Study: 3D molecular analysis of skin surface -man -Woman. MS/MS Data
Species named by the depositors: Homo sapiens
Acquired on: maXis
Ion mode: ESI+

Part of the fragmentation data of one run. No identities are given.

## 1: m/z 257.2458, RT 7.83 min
89.054=178
96.082=123
97.059=126
103.069=175
107.079=132
112.079=132
121.098=126
125.097=98
128.936=123
131.101=138
149.129=129
155.997=148
160.128=31
181.157=132
201.180=154
219.201=117
233.903=108
257.247=999

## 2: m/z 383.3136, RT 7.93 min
123.106=30
128.981=20
134.999=30
143.061=39
147.044=46
156.129=26
209.012=56
245.072=37
250.158=20
261.193=15
303.296=31
338.368=38
339.343=48
345.219=33
347.289=39
368.402=33
370.785=37
372.854=22
381.293=114
381.453=24
383.311=999

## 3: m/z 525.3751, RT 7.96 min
119.083=81
121.059=107
121.100=113
131.106=110
211.127=84
227.189=100
249.133=100
267.112=87
269.129=107
283.179=134
321.161=123
327.231=84
335.250=134
339.211=94
368.929=102
373.319=87
408.952=121
436.722=81
442.990=134
449.380=97
464.764=105
488.347=121
488.822=94
489.575=110
505.331=150
512.654=100
515.130=107
522.300=87
522.351=118
522.603=163
522.888=107
523.306=105
523.360=999
523.493=118
525.370=729

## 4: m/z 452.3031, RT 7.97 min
133.094=25
133.979=30
155.099=50
188.142=27
203.182=28
221.144=32
265.248=24
271.131=31
331.319=23
384.234=22
397.242=30
409.130=23
430.684=31
441.314=41
441.480=37
441.823=26
442.313=72
443.712=27
444.341=28
450.292=45
452.302=999

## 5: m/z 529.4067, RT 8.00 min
123.113=57
253.211=47
265.070=76
270.987=47
310.362=38
339.296=54
342.143=39
379.916=47
397.262=55
415.843=46
444.152=44
459.861=57
471.252=37
474.316=59
488.357=63
491.294=80
496.314=57
504.317=73
520.207=50
525.148=44
525.850=67
526.384=48
526.827=51
527.305=71
527.339=158
527.432=50
527.655=69
529.407=999

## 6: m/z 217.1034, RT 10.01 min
173.072=119
179.799=20
217.103=999

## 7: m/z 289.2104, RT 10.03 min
114.092=340
129.068=326
149.137=245
149.159=285
158.115=720
159.127=258
220.925=251
223.937=231
255.032=320
273.205=374
289.212=999

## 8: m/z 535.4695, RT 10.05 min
77.015=197
135.004=202
159.820=133
207.038=287
212.099=197
233.082=159
252.973=266
255.234=244
256.234=165
290.768=308
322.128=159
332.729=239
335.002=197
350.251=144
369.033=197
405.021=128
412.182=202
416.260=260
428.320=175
432.184=170
443.732=213
445.032=133
465.712=213
468.809=154
472.207=186
493.352=223
495.138=170
532.305=191
532.340=218
532.348=197
532.446=223
533.420=186
535.472=999
